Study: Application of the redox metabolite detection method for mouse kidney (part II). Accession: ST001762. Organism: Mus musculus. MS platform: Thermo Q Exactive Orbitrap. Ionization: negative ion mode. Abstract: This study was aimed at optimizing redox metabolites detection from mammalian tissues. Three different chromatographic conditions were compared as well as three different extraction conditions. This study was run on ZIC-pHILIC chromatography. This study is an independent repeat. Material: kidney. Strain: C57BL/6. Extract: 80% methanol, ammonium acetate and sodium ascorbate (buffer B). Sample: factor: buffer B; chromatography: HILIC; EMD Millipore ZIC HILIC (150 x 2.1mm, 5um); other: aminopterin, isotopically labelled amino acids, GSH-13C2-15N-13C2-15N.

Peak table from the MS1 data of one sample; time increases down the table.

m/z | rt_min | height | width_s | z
304.992 | 10.80 | 7.8e4 | 13 | -
446.933 | 10.80 | 7.7e4 | 13 | -
418.974 | 10.80 | 7.1e4 | 17 | -
220.900 | 10.80 | 6.6e4 | 23 | -
559.179 | 10.80 | 6.3e4 | 13 | 1
456.993 | 10.80 | 5.6e4 | 13 | -
456.847 | 10.80 | 5.3e4 | 13 | -
245.125 | 10.80 | 5.2e4 | 11 | -
601.140 | 10.80 | 5.1e4 | 13 | -
314.989 | 10.80 | 5.0e4 | 9 | -
412.957 | 10.80 | 4.9e4 | 7 | -
187.061 | 10.80 | 4.9e4 | 70 | -
135.024 | 10.84 | 3.4e5 | 13 | -
326.974 | 10.84 | 2.5e5 | 14 | -
88.988 | 10.84 | 2.2e5 | 26 | -
217.035 | 10.84 | 1.8e5 | 15 | -
503.162 | 10.84 | 1.7e5 | 13 | 1
392.016 | 10.84 | 1.4e5 | 13 | -
263.038 | 10.84 | 1.4e5 | 17 | -
303.131 | 10.84 | 1.4e5 | 11 | 1
158.127 | 10.84 | 1.1e5 | 154 | -
309.992 | 10.84 | 1.1e5 | 20 | -
387.010 | 10.84 | 1.0e5 | 15 | -
535.037 | 10.84 | 1.0e5 | 14 | 1
429.034 | 10.84 | 7.3e4 | 6 | -
317.183 | 10.84 | 6.6e4 | 13 | -
154.982 | 10.84 | 6.5e4 | 9 | -
245.028 | 10.84 | 5.8e4 | 7 | -
232.902 | 10.84 | 5.8e4 | 7 | -
306.113 | 10.84 | 5.6e4 | 9 | -
279.233 | 10.84 | 4.9e4 | 11 | -
239.023 | 10.84 | 4.9e4 | 17 | -
415.037 | 10.86 | 3.3e5 | 14 | 1
310.988 | 10.87 | 4.2e5 | 17 | 1
228.997 | 10.87 | 3.8e5 | 18 | -
283.030 | 10.87 | 2.8e5 | 19 | -
367.106 | 10.87 | 2.0e5 | 16 | -
157.012 | 10.87 | 1.6e5 | 20 | -
161.009 | 10.87 | 1.5e5 | 26 | -
101.024 | 10.87 | 1.4e5 | 245 | -
348.956 | 10.87 | 1.2e5 | 16 | 1
320.997 | 10.87 | 1.1e5 | 18 | -
298.060 | 10.87 | 1.1e5 | 10 | -
224.033 | 10.87 | 8.3e4 | 16 | -
362.997 | 10.87 | 7.5e4 | 12 | -
314.980 | 10.87 | 7.4e4 | 13 | -
224.083 | 10.87 | 7.1e4 | 11 | -
246.992 | 10.87 | 6.9e4 | 9 | -
497.055 | 10.87 | 6.8e4 | 12 | -
107.934 | 10.87 | 6.5e4 | 22 | -
141.020 | 10.87 | 6.5e4 | 22 | -
88.040 | 10.87 | 6.2e4 | 11 | -
180.952 | 10.87 | 5.6e4 | 9 | -
193.055 | 10.87 | 5.4e4 | 15 | -
221.012 | 10.87 | 5.1e4 | 20 | -
374.037 | 10.87 | 5.0e4 | 15 | -
267.015 | 10.87 | 4.6e4 | 7 | -
201.038 | 10.91 | 4.0e5 | 17 | -
505.989 | 10.91 | 3.5e5 | 15 | 1
359.120 | 10.91 | 3.4e5 | 14 | 1
392.028 | 10.91 | 2.6e5 | 11 | 1
560.142 | 10.91 | 1.7e5 | 12 | -
235.014 | 10.91 | 1.7e5 | 15 | -
241.031 | 10.91 | 1.1e5 | 12 | -
234.914 | 10.91 | 8.0e4 | 13 | -
279.567 | 10.91 | 8.0e4 | 14 | 2
194.082 | 10.91 | 5.7e4 | 11 | -
396.992 | 10.91 | 5.5e4 | 15 | -
256.078 | 10.91 | 5.1e4 | 13 | -
371.067 | 10.91 | 5.0e4 | 13 | -
647.100 | 10.91 | 4.6e4 | 4 | -
273.997 | 10.93 | 1.3e5 | 12 | -
388.966 | 10.93 | 1.1e5 | 17 | -
282.020 | 10.94 | 4.2e5 | 13 | -
402.996 | 10.94 | 3.1e5 | 14 | 1
135.025 | 10.94 | 2.3e5 | 11 | -
263.475 | 10.94 | 2.3e5 | 16 | 2
527.957 | 10.94 | 1.8e5 | 17 | -
133.087 | 10.94 | 1.3e5 | 537 | -
289.141 | 10.94 | 1.1e5 | 5 | -
391.032 | 10.94 | 8.7e4 | 9 | -
306.940 | 10.94 | 7.8e4 | 14 | -
264.474 | 10.94 | 7.3e4 | 5 | -
99.045 | 10.94 | 6.9e4 | 37 | -
219.036 | 10.94 | 6.6e4 | 22 | -
198.002 | 10.94 | 5.9e4 | 11 | -
685.011 | 10.94 | 5.5e4 | 14 | -
205.052 | 10.94 | 5.1e4 | 9 | -
135.035 | 10.98 | 2.2e5 | 13 | -
587.031 | 10.98 | 1.3e5 | 12 | -
366.108 | 10.98 | 1.1e5 | 13 | -
252.924 | 10.98 | 9.9e4 | 38 | -
319.044 | 10.98 | 8.2e4 | 22 | -
112.988 | 10.98 | 7.7e4 | 15 | -
169.087 | 10.98 | 6.9e4 | 98 | -
149.097 | 10.98 | 6.8e4 | 28 | -
134.047 | 10.98 | 6.3e4 | 63 | -
114.020 | 10.98 | 6.0e4 | 26 | -
313.081 | 10.98 | 5.7e4 | 12 | -
317.147 | 11.02 | 1.5e5 | 14 | -
282.522 | 11.02 | 9.8e4 | 10 | 2
282.033 | 11.02 | 6.5e4 | 16 | -
127.076 | 11.02 | 6.3e4 | 107 | -
504.084 | 11.02 | 5.5e4 | 13 | -
528.959 | 11.02 | 5.3e4 | 17 | -
141.056 | 11.02 | 4.8e4 | 50 | -
239.004 | 11.05 | 8.5e4 | 27 | -
179.020 | 11.05 | 5.1e4 | 13 | -
240.547 | 11.09 | 2.4e5 | 19 | 2
378.081 | 11.09 | 2.2e5 | 14 | 1
230.997 | 11.09 | 2.1e5 | 13 | 1
135.036 | 11.09 | 1.5e5 | 17 | -
189.052 | 11.09 | 8.0e4 | 17 | -
536.069 | 11.09 | 7.4e4 | 13 | -
185.082 | 11.09 | 5.9e4 | 265 | -
361.042 | 11.09 | 5.4e4 | 13 | -
217.119 | 11.09 | 5.4e4 | 13 | -
440.029 | 11.09 | 4.8e4 | 14 | -
260.892 | 11.09 | 4.8e4 | 8 | -
96.977 | 11.13 | 2.2e5 | 30 | -
177.546 | 11.13 | 2.1e5 | 13 | -
454.076 | 11.13 | 2.0e5 | 13 | 1
482.010 | 11.13 | 1.0e5 | 15 | -
175.036 | 11.13 | 9.1e4 | 13 | -
289.115 | 11.13 | 8.2e4 | 13 | -
282.084 | 11.13 | 7.7e4 | 12 | -
131.071 | 11.13 | 4.6e4 | 44 | -
460.028 | 11.16 | 1.4e5 | 14 | -
481.168 | 11.16 | 5.1e4 | 15 | -
150.002 | 11.16 | 4.9e4 | 11 | -
384.033 | 11.20 | 3.3e5 | 13 | 1
310.008 | 11.20 | 8.6e4 | 13 | 2
406.015 | 11.20 | 8.5e4 | 12 | -
764.056 | 11.20 | 7.8e4 | 13 | -
303.084 | 11.20 | 7.2e4 | 12 | -
465.151 | 11.20 | 6.9e4 | 10 | -
620.023 | 11.20 | 6.6e4 | 14 | 1
459.199 | 11.20 | 6.4e4 | 10 | -
187.098 | 11.20 | 5.1e4 | 22 | -
211.134 | 11.20 | 4.8e4 | 13 | -
332.110 | 11.22 | 6.7e4 | 21 | -
241.012 | 11.23 | 7.4e4 | 13 | -
523.058 | 11.27 | 7.3e4 | 11 | 1
116.080 | 11.27 | 5.5e4 | 96 | -
195.051 | 11.27 | 4.6e4 | 48 | -
429.089 | 11.29 | 8.0e4 | 12 | -
241.036 | 11.29 | 5.0e4 | 24 | -
481.001 | 11.31 | 3.3e5 | 14 | -
447.063 | 11.31 | 2.8e5 | 12 | 1
78.959 | 11.31 | 2.6e5 | 9 | -
318.095 | 11.31 | 1.9e5 | 12 | 1
203.104 | 11.31 | 1.2e5 | 15 | -
74.994 | 11.31 | 1.0e5 | 37 | -
239.997 | 11.31 | 9.0e4 | 12 | 2
545.040 | 11.31 | 5.5e4 | 12 | -
271.057 | 11.31 | 4.9e4 | 8 | -
299.065 | 11.31 | 4.9e4 | 13 | -
469.045 | 11.33 | 8.5e4 | 11 | -
209.030 | 11.34 | 3.2e5 | 24 | -
482.996 | 11.34 | 1.7e5 | 14 | 1
289.068 | 11.34 | 1.2e5 | 12 | -
297.071 | 11.34 | 9.8e4 | 13 | -
137.041 | 11.34 | 9.3e4 | 13 | -
149.009 | 11.34 | 8.3e4 | 17 | -
304.061 | 11.34 | 6.8e4 | 12 | -
528.181 | 11.34 | 6.2e4 | 11 | 1
203.056 | 11.34 | 6.0e4 | 41 | -
667.149 | 11.34 | 5.7e4 | 7 | -
157.051 | 11.34 | 5.4e4 | 146 | -
240.994 | 11.34 | 5.1e4 | 11 | -
290.052 | 11.36 | 4.8e4 | 11 | -
483.127 | 11.38 | 1.4e5 | 10 | 1
242.057 | 11.38 | 6.5e4 | 12 | -
368.060 | 11.38 | 6.4e4 | 13 | -
318.047 | 11.38 | 5.0e4 | 13 | -
239.140 | 11.40 | 4.8e4 | 86 | -
535.084 | 11.42 | 2.7e5 | 15 | 2
344.160 | 11.42 | 1.5e5 | 12 | 1
339.037 | 11.42 | 1.2e5 | 19 | -
318.999 | 11.42 | 6.1e4 | 19 | -
279.036 | 11.42 | 5.3e4 | 15 | -
361.019 | 11.44 | 1.5e5 | 18 | 1
325.016 | 11.44 | 7.0e4 | 21 | -
505.109 | 11.44 | 5.5e4 | 13 | -
261.073 | 11.45 | 1.3e5 | 14 | 1
383.001 | 11.45 | 9.2e4 | 19 | -
102.056 | 11.45 | 8.4e4 | 24 | -
304.079 | 11.45 | 7.3e4 | 12 | -
297.017 | 11.45 | 5.5e4 | 13 | -
211.969 | 11.45 | 5.1e4 | 13 | -
103.040 | 11.45 | 4.8e4 | 48 | -
319.037 | 11.45 | 4.8e4 | 18 | -
285.023 | 11.49 | 1.8e5 | 21 | 1
96.977 | 11.49 | 1.8e5 | 11 | -
290.099 | 11.49 | 1.5e5 | 12 | 1
235.954 | 11.49 | 9.5e4 | 22 | -
247.057 | 11.49 | 5.8e4 | 9 | -
331.070 | 11.49 | 5.6e4 | 12 | -
182.010 | 11.49 | 4.7e4 | 159 | -
403.113 | 11.52 | 5.5e4 | 15 | -
